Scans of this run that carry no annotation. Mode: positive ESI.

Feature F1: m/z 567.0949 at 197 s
133.0826 ... 24,
144.0741 ... 14,
151.0344 ... 9,
177.1102 ... 17,
181.0447 ... 7,
184.0723 ... 9,
187.7840 ... 7,
188.0994 ... 10,
335.1751 ... 8,
337.1063 ... 100,
337.2048 ... 8,
338.1028 ... 23,
339.1162 ... 8,
564.3287 ... 8,
564.3577 ... 12,
565.2604 ... 15,
565.3067 ... 24,
565.3636 ... 51

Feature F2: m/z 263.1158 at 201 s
133.0982 ... 4,
151.0696 ... 6,
166.0530 ... 4,
171.0520 ... 5,
171.0735 ... 5,
179.1076 ... 6,
207.0538 ... 4,
217.1251 ... 5,
219.0633 ... 6,
227.1659 ... 4,
243.9950 ... 4,
245.1529 ... 15,
246.1514 ... 5,
247.1685 ... 6,
247.8526 ... 4,
253.0804 ... 4,
254.9566 ... 4,
261.1084 ... 100

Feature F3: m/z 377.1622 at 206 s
197.0814 ... 6,
206.0884 ... 3,
258.1012 ... 100,
259.1037 ... 4,
295.0842 ... 3

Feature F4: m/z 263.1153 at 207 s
261.1097 ... 100,
263.1161 ... 24

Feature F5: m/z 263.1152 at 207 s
261.1093 ... 100,
263.1147 ... 24

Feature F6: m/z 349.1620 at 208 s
109.0538 ... 5,
149.0561 ... 7,
160.1082 ... 4,
181.0476 ... 5,
182.0535 ... 4,
201.0939 ... 5,
216.1294 ... 8,
228.0889 ... 4,
233.0798 ... 6,
253.1958 ... 4,
260.0947 ... 5,
267.1223 ... 8,
293.1430 ... 5,
295.0417 ... 5,
347.1057 ... 4,
347.1464 ... 26,
347.1880 ... 7,
349.1634 ... 100

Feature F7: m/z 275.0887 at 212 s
121.0997 ... 17,
125.0931 ... 7,
144.9550 ... 7,
158.1077 ... 10,
171.0921 ... 8,
172.0462 ... 7,
175.0961 ... 7,
175.1438 ... 7,
191.0894 ... 14,
215.1094 ... 7,
218.1594 ... 8,
238.0478 ... 9,
239.0895 ... 14,
243.0885 ... 9,
248.1620 ... 7,
264.1187 ... 10,
269.0999 ... 9,
275.0894 ... 100

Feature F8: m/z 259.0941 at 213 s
259.0940 ... 100

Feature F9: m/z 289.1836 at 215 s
85.0539 ... 9,
125.0938 ... 9,
129.0500 ... 9,
139.1115 ... 11,
177.0512 ... 9,
187.0262 ... 10,
187.1740 ... 9,
189.1590 ... 13,
204.9823 ... 9,
219.1678 ... 9,
244.0839 ... 15,
250.1179 ... 9,
253.1627 ... 19,
267.0910 ... 9,
271.1756 ... 100,
272.1792 ... 35,
273.1328 ... 14,
287.1328 ... 9

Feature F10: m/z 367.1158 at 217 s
111.0419 ... 6,
123.0381 ... 4,
180.9857 ... 12,
205.1240 ... 5,
210.9754 ... 5,
237.0508 ... 10,
243.0963 ... 6,
251.1708 ... 4,
267.2757 ... 4,
269.1814 ... 4,
275.1949 ... 4,
311.0724 ... 4,
311.1194 ... 4,
349.2105 ... 5,
365.1381 ... 100,
365.1860 ... 15,
365.2254 ... 12,
367.1165 ... 60

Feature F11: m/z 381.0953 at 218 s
159.0939 ... 4,
163.0720 ... 4,
177.1256 ... 3,
233.0797 ... 22,
234.0835 ... 4,
261.1220 ... 3,
279.1612 ... 3,
304.1389 ... 3,
313.2064 ... 3,
326.1547 ... 5,
334.1282 ... 3,
361.2005 ... 3,
361.2396 ... 4,
379.1419 ... 4,
379.1644 ... 5,
379.2075 ... 8,
379.2492 ... 7,
381.0948 ... 100

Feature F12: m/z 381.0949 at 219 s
105.0276 ... 9,
112.1071 ... 12,
143.1208 ... 8,
155.1127 ... 11,
175.1107 ... 14,
193.0789 ... 8,
209.1172 ... 8,
219.1449 ... 8,
222.2263 ... 8,
229.1168 ... 11,
233.0807 ... 56,
267.1402 ... 9,
303.1818 ... 9,
309.0720 ... 8,
337.0009 ... 10,
342.2429 ... 8,
379.2146 ... 24,
381.0908 ... 100

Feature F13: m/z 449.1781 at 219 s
89.0553 ... 8,
105.0279 ... 3,
149.0200 ... 13,
149.0574 ... 47,
150.0277 ... 3,
150.0605 ... 4,
193.0812 ... 9,
194.0921 ... 2,
205.0800 ... 2,
229.0682 ... 5,
237.0710 ... 6,
281.1045 ... 2,
319.1472 ... 2,
333.0945 ... 4,
341.0956 ... 2,
393.0914 ... 3,
447.2394 ... 8,
449.1791 ... 100

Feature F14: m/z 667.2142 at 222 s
335.1797 ... 4,
337.1064 ... 57,
338.1071 ... 7,
339.1098 ... 4,
353.0989 ... 100,
354.1016 ... 19,
355.1080 ... 3,
492.7229 ... 3,
609.2505 ... 7,
610.2651 ... 5,
664.4111 ... 5,
665.3486 ... 5,
665.3884 ... 4

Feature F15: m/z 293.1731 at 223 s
123.0545 ... 7,
123.0772 ... 8,
125.0926 ... 10,
164.0677 ... 7,
165.0753 ... 25,
165.1261 ... 10,
169.1350 ... 8,
173.0966 ... 7,
174.1423 ... 8,
183.1048 ... 7,
217.1374 ... 7,
259.2078 ... 12,
269.1009 ... 7,
273.1882 ... 100,
274.1913 ... 54,
275.1952 ... 18,
277.2075 ... 29,
293.1703 ... 32

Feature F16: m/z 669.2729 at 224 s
170.1050 ... 3,
183.0979 ... 2,
227.1341 ... 3,
337.1059 ... 29,
338.1049 ... 5,
353.1021 ... 43,
354.1053 ... 9,
369.1614 ... 3,
489.2065 ... 4,
549.2322 ... 10,
550.2188 ... 3,
552.1286 ... 2,
609.2567 ... 22,
610.2570 ... 8,
666.3701 ... 3,
667.2617 ... 3,
667.3412 ... 6,
669.2734 ... 100

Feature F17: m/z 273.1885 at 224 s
89.0552 ... 6,
105.0285 ... 5,
121.0982 ... 7,
133.9344 ... 7,
161.1256 ... 7,
163.0765 ... 6,
171.1211 ... 12,
176.9908 ... 7,
205.0862 ... 8,
226.2272 ... 9,
231.0515 ... 8,
240.0535 ... 8,
245.1941 ... 6,
256.2529 ... 6,
261.1163 ... 8,
265.1208 ... 8,
271.2252 ... 5,
273.1898 ... 100

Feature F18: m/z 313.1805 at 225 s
81.0650 ... 7,
105.0293 ... 11,
137.0922 ... 8,
147.1142 ... 5,
148.0532 ... 6,
149.0570 ... 100,
150.0611 ... 9,
187.0993 ... 6,
188.1041 ... 5,
227.1074 ... 7,
252.2128 ... 6,
264.1410 ... 8,
275.2007 ... 13,
277.2126 ... 11,
279.1969 ... 10,
293.1830 ... 7,
311.1798 ... 7,
313.1845 ... 62

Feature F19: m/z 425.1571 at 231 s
114.0571 ... 4,
125.0577 ... 3,
126.0581 ... 3,
175.1078 ... 4,
181.9902 ... 4,
183.1657 ... 4,
186.1109 ... 4,
201.1004 ... 4,
251.1467 ... 5,
261.1194 ... 7,
307.6761 ... 4,
325.1196 ... 4,
337.1625 ... 4,
372.1714 ... 4,
422.7527 ... 5,
423.2334 ... 12,
423.2865 ... 6,
425.1552 ... 100

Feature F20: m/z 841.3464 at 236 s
221.1265 ... 1,
279.1737 ... 3,
297.1797 ... 1,
339.1936 ... 2,
400.2162 ... 1,
541.2480 ... 2,
566.3617 ... 1,
601.2578 ... 2,
661.2893 ... 3,
721.3030 ... 6,
722.3061 ... 2,
754.1976 ... 1,
781.3220 ... 16,
782.3286 ... 5,
783.3437 ... 1,
837.4395 ... 1,
839.4417 ... 1,
841.3454 ... 100

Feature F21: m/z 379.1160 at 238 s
101.1023 ... 3,
131.0867 ... 2,
149.0561 ... 3,
163.0749 ... 2,
173.1301 ... 2,
209.1572 ... 2,
261.1805 ... 2,
265.0607 ... 2,
265.1403 ... 2,
302.1131 ... 2,
303.0417 ... 2,
327.1137 ... 2,
348.1237 ... 2,
366.7280 ... 2,
377.1946 ... 3,
377.2293 ... 7,
377.2648 ... 3,
379.1162 ... 100

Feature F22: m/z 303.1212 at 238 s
125.0944 ... 5,
127.0427 ... 5,
148.1147 ... 4,
211.1018 ... 5,
213.0936 ... 8,
233.2345 ... 4,
257.0802 ... 6,
268.2624 ... 8,
273.1660 ... 8,
275.0919 ... 5,
275.1353 ... 6,
283.0035 ... 5,
286.2036 ... 6,
286.2740 ... 18,
299.0771 ... 4,
301.1428 ... 15,
301.1695 ... 5,
303.1224 ... 100

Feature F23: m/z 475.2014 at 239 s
89.0560 ... 20,
105.0303 ... 9,
117.0856 ... 9,
149.0201 ... 9,
149.0582 ... 23,
163.0744 ... 83,
193.0856 ... 16,
233.0835 ... 11,
237.0779 ... 10,
257.0972 ... 10,
355.1697 ... 21,
415.1842 ... 16,
472.2401 ... 9,
472.7581 ... 19,
473.2040 ... 8,
473.2530 ... 28,
473.2836 ... 27,
475.2072 ... 100

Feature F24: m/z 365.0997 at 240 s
118.0711 ... 2,
120.0939 ... 2,
123.0370 ... 3,
135.0213 ... 2,
143.1028 ... 3,
153.1162 ... 2,
162.9770 ... 2,
179.1028 ... 2,
180.9886 ... 20,
204.1152 ... 2,
211.0877 ... 2,
223.1305 ... 2,
231.0613 ... 2,
237.0574 ... 4,
255.0677 ... 3,
350.1784 ... 2,
363.2487 ... 4,
365.1005 ... 100

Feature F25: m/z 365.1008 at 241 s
89.0564 ... 5,
125.0935 ... 5,
134.1038 ... 4,
152.9919 ... 9,
153.0935 ... 5,
180.9889 ... 69,
181.9916 ... 4,
197.0844 ... 4,
198.9985 ... 12,
224.0858 ... 9,
238.1030 ... 4,
250.1593 ... 5,
255.0649 ... 8,
311.1207 ... 5,
363.1846 ... 5,
363.2011 ... 7,
363.2470 ... 7,
365.1022 ... 100

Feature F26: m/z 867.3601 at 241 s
223.1509 ... 2,
268.2632 ... 3,
305.1932 ... 3,
365.2123 ... 2,
389.1809 ... 2,
437.1877 ... 3,
438.2130 ... 2,
453.1678 ... 5,
509.2164 ... 2,
557.3071 ... 2,
687.3008 ... 2,
747.3142 ... 4,
799.8448 ... 2,
807.3457 ... 12,
808.3508 ... 5,
865.3187 ... 2,
865.4763 ... 2,
867.3603 ... 100

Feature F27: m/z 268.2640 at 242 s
85.0620 ... 1,
131.0895 ... 1,
135.1146 ... 1,
137.1120 ... 1,
147.0391 ... 1,
157.0173 ... 1,
159.1170 ... 1,
167.1016 ... 1,
173.0808 ... 1,
211.2014 ... 2,
213.0782 ... 1,
236.0892 ... 1,
237.0875 ... 1,
251.1971 ... 1,
255.1049 ... 1,
257.1162 ... 1,
258.1427 ... 1,
268.2631 ... 100

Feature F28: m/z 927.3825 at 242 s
268.2648 ... 1,
305.1944 ... 2,
365.2159 ... 2,
371.3220 ... 2,
425.2291 ... 1,
507.2283 ... 1,
567.2556 ... 1,
627.2725 ... 1,
687.2971 ... 2,
747.3111 ... 1,
807.3379 ... 4,
808.3488 ... 1,
867.3598 ... 15,
868.2905 ... 1,
868.3661 ... 6,
869.3875 ... 2,
923.4310 ... 1,
927.3816 ... 100

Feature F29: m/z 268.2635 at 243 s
125.0930 ... 7,
137.0942 ... 2,
138.0538 ... 1,
160.1237 ... 2,
163.0699 ... 2,
171.0987 ... 2,
176.0776 ... 2,
197.0144 ... 2,
217.0341 ... 2,
223.2054 ... 1,
235.0374 ... 1,
235.2053 ... 2,
236.0905 ... 1,
245.0459 ... 2,
249.1444 ... 1,
251.2001 ... 1,
259.1531 ... 2,
268.2638 ... 100

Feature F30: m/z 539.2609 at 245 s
125.0909 ... 11,
155.1058 ... 7,
187.0497 ... 100,
188.0526 ... 11,
193.1165 ... 13,
227.1669 ... 8,
243.1134 ... 46,
244.1177 ... 13,
245.1218 ... 9,
293.2087 ... 8,
299.1778 ... 49,
300.1752 ... 15,
363.1627 ... 10,
419.2273 ... 10,
465.2586 ... 7,
479.2397 ... 34,
480.2476 ... 10,
519.3307 ... 9

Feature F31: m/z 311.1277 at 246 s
97.0980 ... 13,
109.1001 ... 12,
142.9370 ... 47,
151.0740 ... 25,
155.1063 ... 13,
173.1131 ... 14,
189.1128 ... 14,
193.1220 ... 11,
231.2088 ... 14,
249.2227 ... 17,
277.2142 ... 51,
291.1966 ... 36,
292.2044 ... 13,
293.2096 ... 26,
295.2250 ... 100,
296.2472 ... 12,
309.2116 ... 17,
311.1251 ... 87

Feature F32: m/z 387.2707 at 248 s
93.0627 ... 1,
133.0830 ... 2,
136.9253 ... 1,
153.0594 ... 1,
154.9318 ... 1,
172.9371 ... 1,
190.9544 ... 2,
267.1930 ... 1,
306.1470 ... 2,
323.1181 ... 2,
341.1310 ... 15,
343.1331 ... 2,
359.1412 ... 4,
360.1459 ... 1,
364.1598 ... 2,
377.1476 ... 2,
385.3754 ... 2,
387.2719 ... 100

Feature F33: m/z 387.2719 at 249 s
136.9179 ... 3,
154.9292 ... 1,
172.9406 ... 1,
190.9546 ... 1,
275.1978 ... 1,
293.2112 ... 1,
305.1058 ... 1,
323.1137 ... 1,
341.1317 ... 7,
342.1398 ... 1,
343.1283 ... 2,
359.1436 ... 4,
367.2556 ... 1,
368.2689 ... 1,
369.2309 ... 1,
377.1538 ... 1,
385.3925 ... 1,
387.2719 ... 100

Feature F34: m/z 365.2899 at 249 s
101.0921 ... 21,
115.1091 ... 100,
117.0874 ... 38,
135.1156 ... 14,
139.1058 ... 16,
149.0571 ... 13,
155.1039 ... 20,
173.1538 ... 65,
174.1581 ... 27,
196.1694 ... 16,
225.1422 ... 18,
285.2652 ... 14,
294.2436 ... 18,
341.1273 ... 40,
349.2284 ... 14,
359.1396 ... 24,
363.1217 ... 59,
365.2915 ... 45

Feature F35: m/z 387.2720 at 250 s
105.0279 ... 1,
149.0579 ... 1,
149.1318 ... 1,
150.0642 ... 1,
201.1478 ... 3,
245.1383 ... 3,
277.2235 ... 2,
278.2858 ... 1,
283.2899 ... 1,
292.2592 ... 1,
297.1327 ... 1,
322.3105 ... 2,
340.3260 ... 1,
341.1362 ... 1,
359.1417 ... 1,
385.2162 ... 1,
385.3792 ... 2,
387.2716 ... 100

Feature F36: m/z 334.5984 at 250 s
105.0295 ... 20,
106.0331 ... 4,
149.0576 ... 100,
150.0613 ... 34,
151.0627 ... 4,
160.9899 ... 5,
179.0016 ... 5,
197.0107 ... 8,
215.0217 ... 6,
267.0563 ... 5,
285.0632 ... 7

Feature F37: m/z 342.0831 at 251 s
105.0294 ... 88,
106.0319 ... 6,
149.0577 ... 100,
150.0615 ... 12,
163.0743 ... 19,
182.9717 ... 4,
200.9825 ... 4,
212.9881 ... 4,
220.9883 ... 6,
238.9999 ... 21,
265.0150 ... 22,
267.0212 ... 4,
281.0351 ... 7,
283.0257 ... 90,
284.0301 ... 14,
285.0266 ... 9,
340.1121 ... 8,
342.0826 ... 20

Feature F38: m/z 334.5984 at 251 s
105.0303 ... 22,
149.0574 ... 100,
150.0611 ... 37,
160.9882 ... 3,
179.0007 ... 5,
197.0110 ... 6,
215.0222 ... 5,
267.0515 ... 5,
285.0641 ... 7

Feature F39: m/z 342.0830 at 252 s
105.0299 ... 77,
106.0340 ... 4,
149.0579 ... 92,
150.0602 ... 10,
163.0722 ... 18,
182.9746 ... 5,
194.9648 ... 4,
212.9842 ... 7,
220.9895 ... 5,
239.0004 ... 18,
265.0182 ... 18,
267.0166 ... 5,
281.0320 ... 9,
283.0262 ... 100,
284.0292 ... 11,
285.0264 ... 9,
340.1154 ... 14,
342.0835 ... 10

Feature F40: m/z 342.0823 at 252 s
105.0297 ... 69,
106.0335 ... 5,
149.0578 ... 100,
150.0599 ... 10,
163.0753 ... 18,
182.9731 ... 4,
194.9776 ... 4,
212.9824 ... 5,
220.9910 ... 6,
238.9990 ... 17,
240.0037 ... 4,
265.0103 ... 13,
267.0241 ... 3,
281.0329 ... 7,
283.0256 ... 67,
284.0302 ... 13,
340.1136 ... 10,
342.0840 ... 22

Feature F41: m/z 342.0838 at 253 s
105.0299 ... 78,
111.1137 ... 4,
135.1136 ... 3,
149.0580 ... 100,
150.0633 ... 14,
163.0727 ... 24,
212.9844 ... 6,
238.9975 ... 7,
265.0169 ... 9,
281.0359 ... 4,
282.0414 ... 4,
283.0269 ... 76,
284.0327 ... 16,
285.0280 ... 9,
288.1068 ... 3,
340.1129 ... 10,
340.2500 ... 4,
342.0840 ... 9

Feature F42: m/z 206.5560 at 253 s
105.0297 ... 100,
106.0320 ... 13,
133.1053 ... 7,
142.9344 ... 7,
144.9920 ... 5,
149.0554 ... 8,
149.0935 ... 13,
160.9915 ... 7,
165.1018 ... 7,
172.0745 ... 6,
179.0015 ... 15,
188.9779 ... 7,
195.0459 ... 10,
196.0517 ... 7,
197.0086 ... 15,
200.9866 ... 8,
203.1135 ... 7,
204.0454 ... 8

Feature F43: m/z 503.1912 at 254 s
105.0312 ... 5,
149.0574 ... 100,
150.0616 ... 10,
193.0846 ... 19,
293.1044 ... 7,
337.1310 ... 7

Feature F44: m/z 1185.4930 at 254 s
221.1342 ... 1,
327.0067 ... 1,
449.2233 ... 1,
504.2790 ... 1,
567.1931 ... 1,
683.3451 ... 1,
886.3727 ... 1,
945.3992 ... 2,
1005.4534 ... 1,
1065.4640 ... 1,
1066.4393 ... 1,
1117.0305 ... 1,
1125.4778 ... 4,
1126.4753 ... 2,
1177.7144 ... 1,
1181.5544 ... 2,
1183.5486 ... 1,
1185.4890 ... 100

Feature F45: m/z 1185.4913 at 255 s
272.1600 ... 1,
563.3036 ... 1,
749.4513 ... 1,
885.3864 ... 1,
886.3994 ... 1,
934.4818 ... 1,
945.4015 ... 2,
946.4222 ... 1,
1005.4457 ... 3,
1006.4412 ... 1,
1065.4399 ... 3,
1066.4513 ... 3,
1125.4724 ... 11,
1126.4788 ... 2,
1127.4775 ... 1,
1181.5549 ... 2,
1183.4688 ... 1,
1185.4908 ... 100

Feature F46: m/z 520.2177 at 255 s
105.0299 ... 16,
125.0933 ... 9,
149.0578 ... 100,
184.0721 ... 35,
193.0849 ... 23,
194.0935 ... 13,
262.1101 ... 9,
275.1309 ... 17,
293.1050 ... 26,
326.1673 ... 9,
337.1232 ... 32,
517.2827 ... 20,
517.3186 ... 37,
517.3622 ... 9,
518.2507 ... 10,
518.3076 ... 17,
518.3647 ... 10,
520.2137 ... 11

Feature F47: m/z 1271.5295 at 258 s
608.3286 ... 1,
649.3383 ... 1,
891.0412 ... 1,
971.4220 ... 2,
972.4139 ... 1,
1031.4532 ... 1,
1091.4879 ... 1,
1092.4178 ... 1,
1151.4828 ... 5,
1152.4911 ... 3,
1211.5051 ... 8,
1212.5017 ... 3,
1213.5153 ... 2,
1215.5282 ... 1,
1267.5820 ... 2,
1267.6261 ... 2,
1268.5732 ... 1,
1271.5278 ... 100

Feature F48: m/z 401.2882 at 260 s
125.0941 ... 1,
133.0968 ... 1,
192.0705 ... 1,
197.1072 ... 1,
229.0674 ... 2,
241.0405 ... 1,
249.1391 ... 1,
254.1360 ... 1,
345.1436 ... 1,
346.1425 ... 1,
398.9626 ... 1,
399.0800 ... 1,
399.2229 ... 1,
399.2528 ... 1,
399.2961 ... 1,
399.3234 ... 1,
399.3506 ... 1,
401.2885 ... 100

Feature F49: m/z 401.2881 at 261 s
149.0566 ... 1,
271.0803 ... 1,
345.1491 ... 1,
385.6933 ... 1,
399.2603 ... 1,
399.2907 ... 1,
401.2875 ... 100

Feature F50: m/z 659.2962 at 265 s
337.1055 ... 13,
338.1066 ... 5,
345.1801 ... 100,
346.1848 ... 13

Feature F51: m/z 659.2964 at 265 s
289.1176 ... 6,
337.1065 ... 21,
345.1808 ... 100,
346.1851 ... 20,
347.1840 ... 3

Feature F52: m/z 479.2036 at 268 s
91.0477 ... 2,
120.0473 ... 2,
127.1092 ... 3,
135.0756 ... 3,
143.0651 ... 3,
146.0874 ... 2,
217.1892 ... 2,
267.1591 ... 4,
268.1683 ... 2,
269.1912 ... 2,
317.1626 ... 2,
433.2163 ... 2,
441.1701 ... 3,
460.3071 ... 2,
476.3032 ... 3,
476.3361 ... 3,
477.2827 ... 6,
479.2028 ... 100

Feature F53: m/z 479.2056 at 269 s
121.0989 ... 4,
133.0629 ... 4,
135.1053 ... 5,
141.0918 ... 3,
149.0587 ... 4,
172.0937 ... 2,
225.1721 ... 3,
261.1067 ... 4,
277.2008 ... 3,
362.1366 ... 3,
386.3163 ... 3,
407.1722 ... 3,
421.2556 ... 3,
452.9383 ... 3,
477.2002 ... 5,
477.2798 ... 7,
477.3443 ... 3,
479.2057 ... 100

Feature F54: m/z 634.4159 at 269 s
133.0838 ... 5,
136.0732 ... 4,
142.0840 ... 11,
154.0850 ... 14,
165.0875 ... 3,
365.1359 ... 59,
366.1406 ... 10,
424.3427 ... 8,
436.3472 ... 9,
437.3446 ... 4,
454.3544 ... 100,
455.3575 ... 22,
456.3485 ... 4,
472.3667 ... 9,
473.3646 ... 4,
616.4077 ... 5,
632.3741 ... 20,
632.8788 ... 11

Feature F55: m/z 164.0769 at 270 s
105.0296 ... 100,
106.0337 ... 12,
164.0766 ... 36

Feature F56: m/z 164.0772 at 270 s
105.0300 ... 100,
106.0325 ... 15,
164.0768 ... 36

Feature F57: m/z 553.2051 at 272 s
89.0560 ... 2,
102.0638 ... 2,
124.0780 ... 2,
133.0827 ... 3,
144.0777 ... 2,
149.0582 ... 14,
150.0601 ... 3,
155.0961 ... 2,
177.1090 ... 2,
193.0847 ... 3,
291.2292 ... 2,
333.0965 ... 5,
341.1074 ... 2,
550.3742 ... 2,
551.3237 ... 13,
551.5692 ... 5,
551.6542 ... 7,
553.2043 ... 100

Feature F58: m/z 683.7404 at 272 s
89.0562 ... 13,
133.0819 ... 22,
144.0753 ... 11,
166.0862 ... 14,
177.1110 ... 18,
188.1028 ... 8,
232.1301 ... 8,
311.2011 ... 14,
337.1015 ... 19,
338.1060 ... 19,
365.1376 ... 25,
366.1405 ... 27,
451.2309 ... 8,
680.4545 ... 12,
681.4041 ... 12,
681.7438 ... 29,
682.0788 ... 21,
683.7343 ... 100

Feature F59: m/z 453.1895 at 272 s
95.0160 ... 2,
102.0637 ... 2,
133.0829 ... 4,
133.0991 ... 2,
155.0675 ... 3,
163.0723 ... 2,
163.1311 ... 3,
265.1766 ... 2,
302.0385 ... 2,
317.2019 ... 3,
331.1538 ... 2,
347.1938 ... 3,
433.3287 ... 2,
435.2997 ... 3,
435.4067 ... 2,
437.3420 ... 2,
451.0279 ... 2,
453.1898 ... 100

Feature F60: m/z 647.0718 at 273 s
85.0966 ... 14,
89.0553 ... 66,
102.0647 ... 13,
124.0772 ... 38,
131.0666 ... 13,
133.0829 ... 100,
146.0918 ... 16,
155.0975 ... 32,
165.0886 ... 17,
166.0894 ... 19,
177.1105 ... 59,
188.1026 ... 15,
199.1201 ... 15,
221.1381 ... 39,
243.1525 ... 17,
265.1620 ... 13,
291.2275 ... 26,
311.2040 ... 13

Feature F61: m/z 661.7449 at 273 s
85.0958 ... 12,
87.0393 ... 7,
89.0560 ... 26,
124.0796 ... 7,
133.0837 ... 41,
165.0878 ... 9,
166.0892 ... 6,
177.1124 ... 28,
199.1260 ... 8,
210.1141 ... 7,
221.1370 ... 13,
247.2052 ... 7,
291.2334 ... 14,
311.2040 ... 9,
365.1353 ... 100,
366.1385 ... 20,
451.2314 ... 7,
495.2520 ... 6

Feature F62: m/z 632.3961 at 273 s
80.0507 ... 13,
87.0400 ... 13,
89.0561 ... 57,
102.0648 ... 13,
117.0872 ... 14,
121.0616 ... 15,
124.0773 ... 27,
133.0836 ... 100,
146.0911 ... 19,
155.0974 ... 16,
165.0891 ... 19,
177.1112 ... 61,
199.1258 ... 22,
221.1379 ... 36,
243.1511 ... 13,
265.1647 ... 16,
291.2295 ... 15,
365.1388 ... 12

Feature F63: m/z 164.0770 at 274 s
105.0302 ... 100,
106.0339 ... 8,
164.0775 ... 40

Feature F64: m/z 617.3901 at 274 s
80.0508 ... 16,
85.0969 ... 16,
87.0397 ... 19,
89.0558 ... 56,
102.0639 ... 20,
121.0618 ... 18,
124.0779 ... 25,
133.0835 ... 100,
146.0929 ... 23,
165.0907 ... 16,
168.1043 ... 16,
177.1121 ... 80,
199.1243 ... 25,
221.1378 ... 34,
247.2041 ... 15,
272.2596 ... 45,
291.2313 ... 23,
540.0054 ... 14

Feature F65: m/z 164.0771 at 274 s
105.0300 ... 100,
106.0333 ... 10,
164.0769 ... 35

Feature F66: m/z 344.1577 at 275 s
105.0300 ... 14,
163.0739 ... 100,
164.0772 ... 11

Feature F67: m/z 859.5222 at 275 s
87.0384 ... 2,
89.0559 ... 4,
117.0856 ... 1,
133.0833 ... 8,
155.0985 ... 2,
175.0960 ... 2,
177.1115 ... 5,
221.1381 ... 3,
243.1513 ... 2,
247.2038 ... 2,
265.1632 ... 2,
291.2318 ... 4,
826.5065 ... 1,
855.5853 ... 1,
856.5089 ... 3,
857.0302 ... 17,
857.5345 ... 21,
859.5130 ... 100

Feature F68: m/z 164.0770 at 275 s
105.0300 ... 100,
106.0333 ... 13,
164.0772 ... 39

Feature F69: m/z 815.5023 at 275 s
87.0401 ... 12,
89.0557 ... 31,
131.0685 ... 13,
133.0838 ... 66,
155.0986 ... 12,
165.0886 ... 10,
175.0941 ... 13,
177.1114 ... 58,
199.1241 ... 13,
221.1384 ... 34,
243.1505 ... 24,
247.2071 ... 20,
265.1656 ... 15,
287.1768 ... 11,
291.2309 ... 31,
812.4739 ... 31,
813.0056 ... 100,
813.5066 ... 98

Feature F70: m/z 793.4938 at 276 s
87.0395 ... 17,
89.0561 ... 40,
124.0784 ... 14,
131.0673 ... 15,
133.0833 ... 100,
155.0976 ... 17,
175.0944 ... 23,
177.1112 ... 74,
199.1258 ... 24,
221.1381 ... 41,
243.1506 ... 22,
247.2054 ... 26,
265.1636 ... 25,
291.2322 ... 47,
292.2349 ... 14,
790.4641 ... 35,
790.9941 ... 90,
791.4948 ... 85

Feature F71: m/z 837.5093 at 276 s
89.0557 ... 5,
133.0840 ... 10,
155.0983 ... 2,
175.0951 ... 2,
177.1110 ... 6,
199.1240 ... 2,
221.1376 ... 5,
243.1528 ... 2,
247.2054 ... 4,
265.1643 ... 3,
291.2325 ... 4,
309.1926 ... 2,
805.0037 ... 2,
805.4958 ... 1,
834.4931 ... 6,
835.0176 ... 18,
835.5244 ... 15,
837.4996 ... 100

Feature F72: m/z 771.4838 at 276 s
87.0396 ... 23,
89.0555 ... 65,
124.0773 ... 19,
133.0833 ... 100,
155.0963 ... 25,
165.0886 ... 20,
175.0952 ... 22,
177.1110 ... 90,
199.1252 ... 29,
221.1380 ... 52,
243.1513 ... 31,
247.2050 ... 31,
265.1634 ... 32,
291.2311 ... 47,
768.4503 ... 50,
768.9737 ... 86,
769.4810 ... 79,
769.9822 ... 46

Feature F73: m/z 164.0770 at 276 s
105.0299 ... 100,
106.0330 ... 9,
164.0768 ... 24

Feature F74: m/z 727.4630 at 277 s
87.0401 ... 18,
89.0557 ... 50,
133.0834 ... 100,
155.0970 ... 20,
165.0902 ... 20,
175.0943 ... 16,
177.1105 ... 77,
199.1246 ... 32,
221.1384 ... 52,
243.1510 ... 32,
247.2059 ... 26,
265.1657 ... 30,
291.2324 ... 39,
309.1919 ... 15,
724.4257 ... 27,
724.9546 ... 44,
725.4550 ... 39,
725.9538 ... 15

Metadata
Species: Homo sapiens
Acquired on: maXis
Study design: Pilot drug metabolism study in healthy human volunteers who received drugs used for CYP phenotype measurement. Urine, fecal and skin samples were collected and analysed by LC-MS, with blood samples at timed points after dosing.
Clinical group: healthy
Material: skin
Data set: DrugMetabolism
Tags: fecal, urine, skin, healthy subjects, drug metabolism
